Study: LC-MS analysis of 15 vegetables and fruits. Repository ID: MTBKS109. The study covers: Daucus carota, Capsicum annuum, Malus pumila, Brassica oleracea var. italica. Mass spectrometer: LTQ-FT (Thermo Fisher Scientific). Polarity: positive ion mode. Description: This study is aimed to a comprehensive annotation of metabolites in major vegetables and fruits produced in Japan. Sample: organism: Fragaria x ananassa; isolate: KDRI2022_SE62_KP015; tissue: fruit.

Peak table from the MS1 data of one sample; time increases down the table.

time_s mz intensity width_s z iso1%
2665 671.962 3.3e4 193 - -
2665 291.097 2.7e4 18 - -
2665 613.692 2.1e4 119 - -
2665 1120.614 1.9e4 93 - -
2665 562.953 1.8e4 30 - -
2665 520.124 1.2e4 40 - -
2669 847.069 1.7e4 106 - -
2669 325.209 1.3e4 62 - -
2674 493.206 8.5e4 19 1 27
2674 331.154 7.9e4 15 - -
2674 445.185 4.5e4 15 - -
2674 475.195 3.1e4 15 - -
2674 1107.285 2.1e4 64 - -
2677 460.181 7.6e4 21 - -
2677 797.075 2.0e4 42 - -
2677 666.154 1.8e4 30 - -
2677 751.765 1.4e4 51 - -
2677 460.311 1.3e4 34 - -
2680 595.165 7.1e4 14 - -
2680 626.243 5.7e4 16 1 38
2680 919.073 1.5e4 49 - -
2680 850.211 1.4e4 93 - -
2680 994.246 1.1e4 28 - -
2680 254.066 9.1e3 32 - -
2680 223.071 8.4e3 21 - -
2685 952.104 2.8e4 51 - -
2688 533.295 7.5e4 16 1 34
2688 573.287 5.7e4 13 - -
2688 953.095 5.6e4 33 1 44
2688 589.262 2.5e4 10 - -
2688 604.215 2.5e4 10 - -
2688 221.190 2.4e4 13 - -
2688 683.351 2.1e4 10 - -
2688 401.253 1.8e4 10 - -
2688 907.082 1.8e4 28 - -
2688 294.265 7.9e3 33 - -
2690 835.222 4.2e4 86 - -
2690 665.337 2.9e4 13 - -
2690 1124.295 2.5e4 45 - -
2690 1107.263 1.1e4 32 - -
2690 199.029 9.9e3 165 - -
2690 342.248 9.4e3 13 - -
2693 1139.263 2.2e4 36 - -
2693 252.086 1.9e4 17 - -
2693 253.070 1.8e4 17 - -
2693 271.080 1.6e4 19 - -
2693 519.215 9.3e3 40 - -
2696 935.078 7.1e4 46 1 44
2696 361.148 5.7e4 17 - -
2696 520.313 2.5e4 20 - -
2696 435.093 1.4e4 17 - -
2696 925.097 1.3e4 22 - -
2696 633.072 1.3e4 49 - -
2696 306.171 1.2e4 15 - -
2696 938.209 6.7e3 43 - -
2698 507.223 4.1e4 15 - -
2698 265.143 3.9e4 33 - -
2698 448.253 2.3e4 14 - -
2698 562.076 1.2e4 41 - -
2702 1105.110 3.5e4 37 - -
2702 1104.118 2.8e4 47 - -
2702 499.076 7.8e3 25 - -
2705 340.196 7.1e4 19 - -
2705 345.151 3.1e4 17 - -
2705 1138.765 1.0e4 57 - -
2710 597.050 2.5e4 34 - -
2710 907.092 1.3e4 28 - -
2715 359.133 6.7e4 18 - -
2715 574.226 5.4e4 13 - -
2715 444.222 2.8e4 22 - -
2715 435.127 2.4e4 24 - -
2715 449.179 1.9e4 28 - -
2715 199.988 6.1e3 35 - -
2720 503.154 6.0e4 12 - -
2720 430.133 2.9e4 20 - -
2720 402.251 2.5e4 16 - -
2720 751.776 1.5e4 69 - -
2720 307.102 7.9e3 60 - -
2723 569.185 6.1e4 20 - -
2723 417.248 4.0e4 16 - -
2723 435.258 2.6e4 16 - -
2723 255.195 1.6e4 15 - -
2723 325.210 8.4e3 77 - -
2727 620.308 3.7e4 12 - -
2727 747.089 3.0e4 62 - -
2727 504.337 1.6e4 34 - -
2727 965.097 9.9e3 32 - -
2727 270.096 9.1e3 54 - -
2727 520.114 8.3e3 39 - -
2731 597.218 4.6e4 16 - -
2731 819.224 3.4e4 28 - -
2731 476.213 2.1e4 21 - -
2731 416.265 1.6e4 28 - -
2731 568.328 9.6e3 25 - -
2735 436.217 8.3e4 18 1 21
2735 561.197 5.7e4 22 - -
2735 401.180 4.7e4 18 - -
2735 383.170 2.1e4 18 - -
2735 318.263 1.6e4 18 - -
2735 392.286 9.8e3 88 - -
2735 953.077 5.2e3 33 - -
2739 341.138 2.9e4 21 - -
2739 359.148 2.3e4 21 - -
2739 237.086 8.6e3 49 - -
2744 933.064 2.3e4 112 1 42
2744 1121.117 1.8e4 18 - -
2744 437.976 1.1e4 25 - -
2744 145.049 1.0e4 52 - -
2748 293.102 1.5e4 42 - -
2748 751.760 1.1e4 37 - -
2755 525.210 2.1e4 15 - -
2755 959.684 1.6e4 34 - -
2757 970.090 2.1e4 111 - -
2757 554.224 2.0e4 18 1 45
2757 547.160 1.7e4 14 - -
2757 631.200 1.7e4 35 - -
2762 351.201 6.9e4 15 - -
2762 368.227 4.7e4 15 - -
2762 448.217 3.0e4 18 - -
2762 968.100 1.9e4 39 - -
2762 548.365 1.8e4 49 - -
2762 386.274 1.6e4 68 - -
2762 1139.280 9.3e3 39 - -
2762 270.097 7.6e3 35 - -
2762 749.426 7.0e3 21 - -
2762 703.164 6.4e3 25 - -
2765 927.349 6.1e4 12 - -
2765 269.138 3.4e4 16 - -
2765 291.107 2.3e4 25 - -
2765 962.246 2.1e4 39 - -
2765 1041.078 1.4e4 13 - -
2765 333.118 1.2e4 63 - -
2765 431.190 1.2e4 16 - -
2765 611.611 9.7e3 18 - -
2765 252.086 7.2e3 20 - -
2770 611.232 6.6e4 27 - -
2770 446.277 3.3e4 22 - -
2770 369.247 1.0e4 46 - -
2770 294.263 9.9e3 32 - -
2773 434.273 2.7e4 21 - -
2777 406.164 5.0e4 21 - -
2777 526.284 2.8e4 21 - -
2777 934.070 1.1e4 45 - -
2782 355.172 6.9e4 21 - -
2782 333.190 6.2e4 21 - -
2782 278.102 5.5e4 25 - -
2782 371.147 3.7e4 21 - -
2782 614.314 2.4e4 41 - -
2782 364.233 1.0e4 18 - -
2787 388.233 5.0e4 17 - -
2787 416.264 4.4e4 16 - -
2787 604.232 2.9e4 21 - -
2787 499.071 1.4e4 105 - -
2787 331.153 6.2e3 25 - -
2791 495.201 6.4e4 37 1 31
2791 560.247 2.2e4 22 - -
2791 839.166 1.4e4 71 - -
2794 644.203 5.6e4 23 - -
2794 381.076 2.5e4 30 - -
2794 317.138 2.5e4 20 - -
2794 168.065 8.4e3 31 - -
2798 338.072 4.2e4 27 2 41
2798 659.171 3.6e4 23 - -
2798 512.078 2.3e4 16 - -
2798 847.065 2.0e4 63 - -
2798 497.125 2.0e4 16 - -
2798 298.024 2.0e4 23 - -
2798 1120.603 1.5e4 37 - -
2798 430.304 1.1e4 16 - -
2801 803.227 8.1e4 19 2 81
2801 674.128 7.7e4 19 1 36
2801 963.354 6.0e4 12 - -
2801 645.170 5.8e4 19 1 25
2801 356.170 5.6e4 23 - -
2801 750.204 4.9e4 139 - -
2801 795.241 4.5e4 16 2 90
2801 814.298 3.8e4 12 - -
2801 649.681 3.2e4 16 - -
2801 958.277 2.9e4 13 - -
2801 190.086 2.8e4 23 - -
2801 405.050 2.6e4 30 - -
2801 632.704 2.4e4 16 - -
2801 354.154 2.4e4 19 - -
2801 343.122 2.4e4 16 - -
2801 647.674 1.9e4 19 - -
2801 477.151 1.4e4 12 - -
2801 509.220 1.4e4 19 - -
2801 537.210 1.1e4 34 - -
2804 349.068 7.5e4 23 - -
2804 359.134 5.8e4 12 - -
2804 673.220 5.5e4 66 - -
2804 612.646 4.5e4 70 - -
2804 539.227 3.2e4 50 - -
2804 330.086 3.1e4 26 - -
2804 197.081 2.8e4 12 - -
2804 376.096 2.2e4 27 - -
2804 526.076 2.0e4 16 - -
2804 195.088 1.2e4 74 - -
2807 237.185 5.1e4 20 - -
2807 751.776 1.7e4 70 - -
